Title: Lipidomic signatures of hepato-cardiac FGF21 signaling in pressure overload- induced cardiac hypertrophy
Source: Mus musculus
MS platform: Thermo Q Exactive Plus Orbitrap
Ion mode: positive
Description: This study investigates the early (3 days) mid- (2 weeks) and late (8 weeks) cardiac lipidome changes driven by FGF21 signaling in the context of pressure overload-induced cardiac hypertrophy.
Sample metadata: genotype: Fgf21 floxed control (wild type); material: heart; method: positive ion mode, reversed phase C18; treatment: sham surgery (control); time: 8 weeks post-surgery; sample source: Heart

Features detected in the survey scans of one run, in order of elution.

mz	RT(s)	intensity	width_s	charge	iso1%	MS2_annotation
264.2182	166	2.3e6	71	-	-
230.1500	166	2.1e6	8	-	-
244.1657	166	2.0e6	10	-	-
368.4251	198	2.7e6	186	-	-	C25H54N+
235.1917	198	2.4e6	12	-	-
338.3415	213	4.5e6	6	-	-	FA 22:1 amide, C22H43NO [M+H]+
264.2181	219	2.0e6	18	-	-
264.2181	230	1.8e6	13	-	-
852.5551	241	3.2e6	7	-	-	PC 42:11, C50H78NO8P [M+H]+
828.5552	253	1.4e7	9	1	54	PC 40:9, C48H78NO8P [M+H]+
235.1918	262	2.5e6	69	-	-
878.5705	266	2.1e7	8	1	60	PC 44:12, C52H80NO8P [M+H]+
786.5080	266	1.2e7	8	1	50	PE 40:9, C45H72NO8P [M+H]+
804.5549	267	1.0e7	9	1	49	PC 38:7, C46H78NO8P [M+H]+
778.5394	273	1.4e7	7	1	49	PC 36:6, C44H76NO8P [M+H]+
780.5554	279	1.2e7	8	1	48
836.5241	279	3.2e6	8	-	-	PE 44:12, C49H74NO8P [M+H]+
701.5605	280	7.6e6	8	1	47	SM 34:2;O2, C39H77N2O6P [M+H]+
854.5708	282	1.8e7	8	1	55	PC 42:10, C50H80NO8P [M+H]+
264.2182	284	2.1e6	47	-	-
804.5549	286	3.8e7	13	1	50	PC 38:7, C46H78NO8P [M+H]+
880.5860	288	6.7e6	7	1	56	PC 44:11, C52H82NO8P [M+H]+
754.5389	292	1.7e6	9	-	-
830.5646	295	1.3e9	10	1	48
184.0735	295	2.1e7	10	-	-
770.5138	295	1.7e6	6	-	-
762.5080	297	2.3e7	10	1	43
812.5246	297	5.8e6	10	1	58	PE 42:10, C47H74NO8P [M+H]+
625.5197	297	1.9e6	8	-	-
730.5390	301	7.3e6	10	1	39	PC 32:2, C40H76NO8P [M+H]+
852.5511	301	2.8e6	17	1	58
235.1916	301	2.3e6	10	-	-
689.5600	307	5.9e6	7	1	40
235.1917	307	2.6e6	15	-	-
792.5548	311	3.8e7	9	1	50	C45H79NO8P+
880.5857	312	2.0e6	8	-	-
810.5053	312	1.6e6	12	1	60
788.5224	314	2.9e8	8	1	50
756.5551	314	2.6e7	21	1	45	PC 34:3, C42H78NO8P [M+H]+
903.6230	314	3.4e6	10	1	50
764.5602	314	2.0e6	12	-	-	PC O-36:6, C44H78NO7P [M+H]+
806.5693	316	1.7e8	10	1	49	PC 38:6, C46H80NO8P [M+H]+
856.5859	316	2.1e7	8	1	55	PC 42:9, C50H82NO8P [M+H]+
780.5555	318	3.7e7	8	1	46	PC 36:5, C44H78NO8P [M+H]+
790.5756	318	2.2e6	15	1	46
832.5860	322	2.7e7	11	1	54	PC 40:7, C48H82NO8P [M+H]+
762.5082	322	2.5e6	9	-	-
818.5705	324	1.3e7	13	1	52	C47H81NO8P+
720.4974	324	2.2e6	7	-	-
264.2182	324	2.0e6	28	-	-
862.6181	326	3.5e6	9	1	58
197.1287	326	2.3e6	28	-	-
575.5043	327	9.4e6	9	1	39	C37H68O5 [M+H-H2O]+
764.5447	327	2.1e6	7	-	-
814.5754	329	1.0e7	10	1	50
750.5083	329	3.0e6	8	1	52	PE 37:6, C42H72NO8P [M+H]+
782.5704	331	1.6e8	10	1	49
768.5552	331	5.2e6	10	1	44
221.1761	335	2.1e6	51	-	-
764.5239	337	2.1e7	7	1	41
814.5395	337	1.2e7	7	1	51
738.5079	339	2.4e6	7	-	-	PE 36:5, C41H72NO8P [M+H]+
208.1446	341	1.8e6	43	-	-
214.1551	341	1.7e6	47	-	-
882.6019	341	1.7e6	11	1	48
790.5397	342	1.6e7	7	1	50
776.5239	342	7.5e6	9	1	42
816.5911	342	3.0e6	11	1	52	PC O-40:8, C48H82NO7P [M+H]+
744.5548	344	7.1e6	8	1	47	C41H79NO8P+
794.5714	344	4.7e6	15	1	41
776.5601	344	2.3e6	8	-	-	C45H79NO7P+
858.6018	346	2.8e6	10	1	51	PC 42:8, C50H84NO8P [M+H]+
828.5509	346	2.0e6	27	-	-
703.5764	348	1.0e8	8	1	40
806.5656	350	3.0e9	12	1	47
184.0734	350	6.1e7	12	1	4	C5H15NO4P+
201.7665	350	1.9e6	8	-	-
790.5772	352	1.9e6	14	1	47	PC O-38:7, C46H80NO7P [M+H]+
740.5236	354	5.3e6	10	1	45
369.3515	354	2.8e6	10	1	28	C27H45+
651.5357	354	1.8e6	10	1	49
772.5293	356	5.1e7	7	1	48
706.5395	358	1.5e7	7	1	38	PC 30:0, C38H76NO8P [M+H]+
770.5710	358	3.9e6	13	1	52	C43H81NO8P+
778.5762	358	2.2e6	9	1	51
832.5833	362	3.0e8	11	1	53	PC 40:7, C48H82NO8P [M+H]+
746.5133	362	2.2e6	9	-	-
196.1334	364	2.0e6	19	-	-	C11H18NO2+
729.5919	366	9.5e6	10	1	40	SM 36:2;O2, C41H81N2O6P [M+H]+
267.2542	366	1.5e6	23	-	-
163.1231	368	8.5e6	23	-	-	C10H15N2+
235.1917	368	2.3e6	25	-	-
221.1761	368	1.9e6	23	-	-
185.1286	368	1.8e6	49	-	-
836.5444	370	3.3e7	10	1	50	PS 40:6, C46H78NO10P [M+H]+
734.5133	370	3.3e6	10	1	48
951.6448	370	2.6e6	10	1	61
792.5546	370	2.3e6	8	-	-	C45H79NO8P+
196.1446	370	1.9e6	19	-	-	C10H18N3O+
293.2527	370	1.8e6	21	-	-
732.5552	372	4.5e7	14	1	44
766.5753	372	5.2e6	8	1	43	PC O-36:5, C44H80NO7P [M+H]+
858.6011	375	1.2e7	10	1	53	PC 42:8, C50H84NO8P [M+H]+
782.5677	377	1.3e9	10	1	50
764.5236	377	7.4e8	10	1	47
627.5355	377	3.5e7	10	1	42
623.5041	377	8.3e6	10	1	36
904.5915	377	6.8e6	10	1	53
879.6230	377	6.4e6	14	1	49
887.5648	377	6.2e6	10	1	53
946.6386	377	2.4e6	10	1	66
1002.6644	377	2.1e6	10	1	60
722.5132	381	4.7e6	10	1	47
748.5294	381	4.2e6	8	-	-
653.5516	381	1.8e6	8	-	-
808.5839	383	5.0e8	10	1	52
760.5302	383	1.7e6	10	1	44
790.5371	385	4.6e8	8	1	45
649.5202	385	4.4e6	10	1	51
742.5761	385	2.4e6	12	1	51	PC O-34:3, C42H80NO7P [M+H]+
820.5846	387	2.5e7	10	1	47	C47H83NO8P+
705.5920	387	2.0e7	8	1	39	SM 34:0;O2, C39H81N2O6P [M+H]+
905.6393	387	4.7e6	10	1	49
774.5448	387	2.5e6	10	1	52
603.5354	389	6.0e6	10	1	42	C39H72O5 [M+H-H2O]+
758.5668	393	9.7e8	12	1	41	PC 34:2, C42H80NO8P [M+H]+
790.5724	393	4.3e8	10	1	54	PC O-38:7, C46H80NO7P [M+H]+
184.0735	393	3.3e7	29	1	6
834.6017	393	1.6e7	15	1	54	PC 40:6, C48H84NO8P [M+H]+
766.5596	393	6.0e6	12	1	46
749.5346	393	3.2e6	12	1	43
577.5200	395	3.4e7	12	1	40	C37H69O4+
864.6333	395	2.8e6	12	1	48
812.5436	397	2.4e6	14	1	50
724.5290	399	3.6e6	10	1	51
816.5550	401	4.7e6	10	1	53
820.5854	403	1.0e8	10	1	50	C47H83NO8P+
816.5912	403	4.6e7	10	1	52	PC O-40:8, C48H82NO7P [M+H]+
717.5919	403	1.5e7	8	1	38	SM 35:1;O2, C40H81N2O6P [M+H]+
784.5842	405	3.2e8	12	1	46
740.5245	405	6.6e7	10	1	45	PE 36:4, C41H74NO8P [M+H]+
651.5358	405	2.9e6	11	1	45
855.6229	405	1.7e6	8	-	-
867.5869	405	1.5e6	10	1	54
965.6602	407	1.7e6	11	1	58
846.6018	410	2.5e6	11	1	56
202.1439	410	1.6e6	19	-	-
720.5552	412	1.0e7	13	1	36	PC 31:0, C39H78NO8P [M+H]+
792.5902	414	1.7e8	11	1	50	PC O-38:6, C46H82NO7P [M+H]+
778.5399	414	5.9e6	9	-	-
603.5356	414	2.8e6	24	-	-	C39H72O5 [M+H-H2O]+
881.6398	414	2.1e6	11	1	56
766.5399	416	8.5e7	11	1	47	C43H77NO8P+
792.5570	420	7.4e6	10	1	48	C45H79NO8P+
629.5513	420	3.2e6	10	-	-
808.5858	422	8.4e7	12	1	50
716.5242	422	3.3e7	10	1	41
818.6067	422	2.8e7	12	1	52	PC O-40:7, C48H84NO7P [M+H]+
743.6085	422	2.6e6	12	1	45	SM 37:2;O2, C42H83N2O6P [M+H]+
1464.0439	422	2.5e6	8	1	81
766.5752	424	6.1e7	11	1	49	C44H81NO7P+
230.1653	424	1.5e6	67	-	-
748.5264	426	5.5e8	11	1	45
1496.0492	426	1.0e7	9	1	88
863.6286	426	6.3e6	11	1	60
607.5094	426	3.3e6	11	1	50
266.2842	426	3.2e6	11	-	-
385.2738	426	2.9e6	11	-	-	C25H37O3+
364.2611	426	2.7e6	9	-	-
508.2829	426	1.8e6	11	-	-
526.2936	426	1.6e6	11	-	-
746.5721	429	6.8e6	19	1	40
778.5396	431	4.7e7	8	1	46	PE 39:6, C44H76NO8P [M+H]+
206.1653	431	4.2e6	81	-	-
235.1917	431	2.6e6	29	-	-
277.2386	431	2.0e6	61	-	-
223.1442	431	1.9e6	81	-	-	C12H19N2O2+
255.2178	431	1.6e6	61	-	-
742.5402	433	2.6e7	10	1	45
176.1185	433	3.2e6	63	-	-
180.1385	433	2.2e6	81	-	-
264.2182	433	2.1e6	46	-	-
368.4251	433	2.1e6	83	-	-	C25H54N+
198.1602	433	1.5e6	65	-	-
774.5442	435	2.6e8	12	1	50	C45H77NO7P+
796.5858	435	2.6e7	12	1	49	C45H83NO8P+
205.1700	435	2.0e7	106	1	14
810.6018	435	1.4e7	14	1	48	PC 38:4, C46H84NO8P [M+H]+
228.1707	435	1.0e7	59	1	12
163.1231	435	8.8e6	81	-	-	C10H15N2+
804.5909	435	6.2e6	12	1	51	C47H83NO7P+
242.1863	435	5.3e6	61	1	15
252.2182	435	4.1e6	65	-	-
179.1544	435	3.1e6	81	-	-
889.6442	435	3.0e6	12	1	60
210.1602	435	2.0e6	81	-	-	C11H20N3O+
220.1446	435	2.0e6	65	-	-
214.1551	435	1.8e6	51	-	-
177.1025	435	1.6e6	106	-	-
292.2131	437	4.3e6	67	-	-
249.2074	437	4.2e6	81	-	-	C14H25N4+
151.1232	437	3.8e6	65	-	-	C9H15N2+
219.1857	437	3.8e6	81	-	-	C14H23N2+
239.2117	437	3.8e6	106	-	-
278.2339	437	3.2e6	63	-	-
244.1908	437	3.2e6	81	-	-
252.2070	437	2.9e6	81	1	15
250.2025	437	2.1e6	61	-	-
209.1650	439	5.8e6	106	-	-	C12H21N2O+
179.1180	439	5.7e6	65	-	-
263.2230	439	4.4e6	67	-	-
158.1177	439	4.0e6	106	-	-
192.1496	439	2.8e6	106	-	-
263.2118	439	2.4e6	83	-	-
266.2338	439	2.2e6	63	-	-
226.1995	439	1.8e6	79	-	-
212.1758	439	1.6e6	65	-	-
194.1290	439	1.5e6	79	-	-
804.5557	439	1.5e6	13	1	61
224.1758	441	1.0e7	106	-	-
822.6020	441	5.0e6	11	1	56	C47H85NO8P+
227.1754	441	4.0e6	104	-	-
248.1758	441	3.5e6	63	-	-
796.5265	441	1.5e6	15	1	44
246.1965	443	1.2e7	81	-	-	C15H24N3+
217.1701	443	6.5e6	65	1	17	C14H21N2+
251.1866	443	5.1e6	102	-	-
193.1337	443	4.5e6	81	-	-
204.1577	443	4.3e6	79	-	-
260.2121	443	2.9e6	79	-	-	C16H26N3+
196.1810	443	2.9e6	81	-	-	C11H22N3+
235.1806	443	2.6e6	67	-	-
264.2070	443	2.6e6	63	-	-
228.1958	443	2.3e6	79	-	-
290.2338	443	2.3e6	63	-	-
248.2121	443	2.1e6	63	-	-
206.1541	443	2.0e6	79	-	-
222.1965	443	1.8e6	65	-	-
223.1917	443	1.6e6	65	-	-	C12H23N4+
251.2230	443	1.5e6	77	-	-
191.1544	445	4.7e7	106	1	13	C12H19N2+
222.1602	445	3.1e7	61	1	13	C12H20N3O+
184.1334	445	3.0e7	81	1	11	C10H18NO2+
236.1758	445	2.6e7	63	-	-	C13H22N3O+
152.1071	445	2.1e7	106	-	-	C9H14NO+
750.5449	445	2.0e7	9	1	46
237.1599	445	1.1e7	65	-	-	C13H21N2O2+
292.2494	445	1.1e7	65	1	16
168.1384	445	9.6e6	81	-	-	C10H18NO+
256.2019	445	7.9e6	61	1	15	C13H26N3O2+
218.1653	445	7.1e6	81	1	15
194.1654	445	6.9e6	63	-	-	C11H20N3+
165.1388	445	6.4e6	81	-	-
204.1497	445	5.5e6	81	1	13
241.1911	445	5.0e6	63	-	-
153.1388	445	4.7e6	81	-	-	C9H17N2+
276.2070	445	4.6e6	61	-	-
270.2175	445	4.6e6	61	-	-
241.2022	445	4.4e6	63	-	-
277.2023	445	4.2e6	63	-	-
265.2022	445	4.1e6	65	-	-
161.1075	445	3.9e6	79	1	14
199.1807	445	3.7e6	81	-	-
223.1805	445	3.6e6	81	-	-
208.1810	445	3.6e6	67	-	-	C12H22N3+
207.1493	445	3.5e6	79	-	-
170.1541	445	3.2e6	67	-	-
182.1654	445	2.9e6	106	-	-
284.2332	445	2.8e6	63	1	18
235.1918	445	2.4e6	17	-	-
262.1914	445	2.3e6	77	-	-
190.1341	445	2.3e6	55	-	-
279.2179	445	2.2e6	69	-	-
197.1287	445	2.1e6	65	-	-
237.1961	445	2.1e6	67	-	-
264.2182	445	2.1e6	17	-	-
221.1762	445	2.0e6	65	-	-	C12H21N4+
290.2226	445	1.8e6	79	-	-
172.1333	445	1.8e6	106	-	-	C9H18NO2+
253.1658	445	1.8e6	63	-	-
220.1810	445	1.8e6	67	-	-
239.1866	445	1.8e6	63	-	-
252.1706	445	1.8e6	61	-	-
267.2542	445	1.7e6	63	-	-
240.1706	445	1.6e6	63	-	-
279.2066	445	1.6e6	77	-	-
201.1599	445	1.6e6	77	-	-
243.1704	445	1.5e6	65	-	-
249.1962	445	1.5e6	63	-	-
742.5760	446	2.2e7	15	1	45	PC O-34:3, C42H80NO7P [M+H]+
198.1491	446	1.1e7	81	-	-	C11H20NO2+
768.5915	446	9.9e6	19	1	48	PC O-36:4, C44H82NO7P [M+H]+
258.2063	446	5.2e6	81	-	-
219.1494	446	3.7e6	65	1	14	C13H19N2O+
238.1550	446	3.1e6	61	-	-
234.1602	446	2.1e6	81	-	-
215.1756	446	2.0e6	67	-	-
273.2073	446	1.5e6	63	-	-
247.1805	446	1.5e6	79	-	-
203.1545	448	3.1e7	65	-	-	C13H19N2+
237.1710	448	7.2e6	81	1	13
154.1228	448	6.9e6	108	-	-
186.1490	448	6.8e6	81	-	-	C10H20NO2+
238.1913	448	6.2e6	106	1	16
184.1697	448	4.3e6	81	1	13
211.1442	448	3.5e6	81	-	-	C11H19N2O2+
180.1497	448	2.8e6	67	-	-	C10H18N3+
261.1961	448	2.8e6	65	-	-
213.1598	448	2.4e6	79	-	-
185.1286	448	2.1e6	49	-	-
193.1701	448	2.0e6	81	-	-
196.1447	448	2.0e6	27	-	-	C10H18N3O+
306.2288	448	1.6e6	63	-	-
225.1598	448	1.6e6	71	-	-
766.5397	450	1.3e7	15	1	48
166.1228	450	9.9e6	106	-	-	C10H16NO+
197.1650	450	9.6e6	106	-	-	C11H21N2O+
250.1914	450	7.0e6	63	-	-
195.1494	450	6.9e6	106	-	-	C11H19N2O+
178.1340	450	5.3e6	79	-	-
210.1966	450	5.1e6	81	-	-	C12H24N3+
221.1650	450	5.0e6	79	-	-	C13H21N2O+
306.2651	450	4.9e6	65	-	-
201.1680	450	3.8e6	106	-	-
237.1790	450	3.5e6	63	-	-
182.1542	450	3.4e6	106	-	-	C11H20NO+
178.1421	450	3.3e6	81	-	-
160.1333	450	3.1e6	106	-	-	C8H18NO2+
185.1650	450	2.8e6	65	-	-	C10H21N2O+
251.1754	450	2.7e6	79	-	-
199.1443	450	2.6e6	79	-	-	C10H19N2O2+
234.1853	450	2.3e6	104	-	-
253.2022	450	2.2e6	63	-	-
247.1998	450	2.1e6	79	-	-
208.1446	450	1.8e6	63	-	-
283.2491	450	1.7e6	65	-	-
252.1230	450	1.7e6	67	-	-
209.1286	450	1.6e6	77	-	-
275.2230	450	1.6e6	63	-	-
794.6072	452	2.7e7	10	1	49
804.5915	452	7.7e6	12	1	50
772.5864	454	1.9e7	12	1	47	C43H83NO8P+
776.5609	454	5.3e6	10	1	46
810.6025	456	1.8e7	10	1	52	PC 38:4, C46H84NO8P [M+H]+
724.5288	458	2.7e7	14	1	46
820.6237	458	2.4e6	8	1	49
834.5965	460	2.7e9	14	1	49	PC 40:6, C48H84NO8P [M+H]+
184.0734	460	4.5e7	16	1	6
837.5919	460	3.2e6	10	-	-
208.7741	460	2.0e6	10	-	-
731.6078	464	5.7e7	10	1	44
744.5912	464	1.5e7	14	1	46
856.5814	464	1.7e6	26	1	42	C48H84NO8P [M+Na]+
750.5444	466	6.6e7	10	1	44
860.6155	466	2.5e7	12	1	52
754.5391	466	5.6e6	8	1	42	PE 37:4, C42H76NO8P [M+H]+
768.5549	468	2.1e6	10	1	53
1484.1061	468	1.5e6	8	1	78
734.5709	470	3.4e8	14	1	45
762.5443	470	6.9e6	10	1	47	C44H77NO7P+
790.7742	470	6.0e6	12	1	72
1468.1326	470	4.7e6	10	1	74
792.5913	470	3.9e6	14	1	47
789.7683	470	3.9e6	12	-	-
806.6073	472	1.9e6	14	1	50	C47H84NO7P [M+H]+
770.6068	474	3.5e6	15	1	55
682.5417	476	2.7e6	11	1	56
293.2527	476	1.5e6	31	-	-
776.5592	478	1.2e7	11	1	48
154.1228	478	6.8e6	35	-	-
264.2181	478	1.8e6	19	-	-
220.1809	478	1.5e6	31	-	-
1494.1480	478	1.5e6	15	1	82
267.2543	480	1.5e6	29	-	-
700.5291	481	2.0e7	11	1	43
757.6259	483	1.9e7	13	1	29	SM 38:2;O2, C43H85N2O6P [M+H]+
782.5676	483	2.5e6	17	1	47	C42H82NNaO8P+
1460.1071	483	1.7e6	8	1	99
760.5830	485	7.7e8	15	1	44
762.5450	487	2.2e7	10	1	49
752.5617	487	5.7e6	12	1	41
726.5445	493	6.0e6	16	1	40
792.5538	497	1.1e9	12	1	48
810.5994	497	1.1e9	12	1	51	PC 38:4, C46H84NO8P [M+H]+
651.5356	497	1.1e7	12	1	45
907.6543	497	9.9e6	12	1	57
818.5694	503	1.9e7	10	1	50	C47H81NO8P+
836.6152	505	2.2e8	12	1	50
750.5448	507	6.7e6	15	1	49
848.6171	511	8.7e6	13	1	49	C49H87NO8P+
235.1917	511	2.4e6	19	-	-
733.6233	514	2.1e6	11	1	56	SM 36:0;O2, C41H85N2O6P [M+H]+
605.5511	514	1.6e6	13	1	48	C39H74O5 [M+H-H2O]+
818.6067	518	3.9e7	13	1	54	PC O-40:7, C48H84NO7P [M+H]+
794.6073	518	1.8e6	13	1	63	C46H85NO7P+
786.5997	520	4.4e8	14	1	46	PC 36:2, C44H84NO8P [M+H]+
718.5395	520	9.2e6	15	1	39	PE 34:1, C39H76NO8P [M+H]+
808.5837	522	2.3e6	15	1	53
813.6211	524	7.9e6	17	1	25
778.5552	528	2.1e7	11	1	51
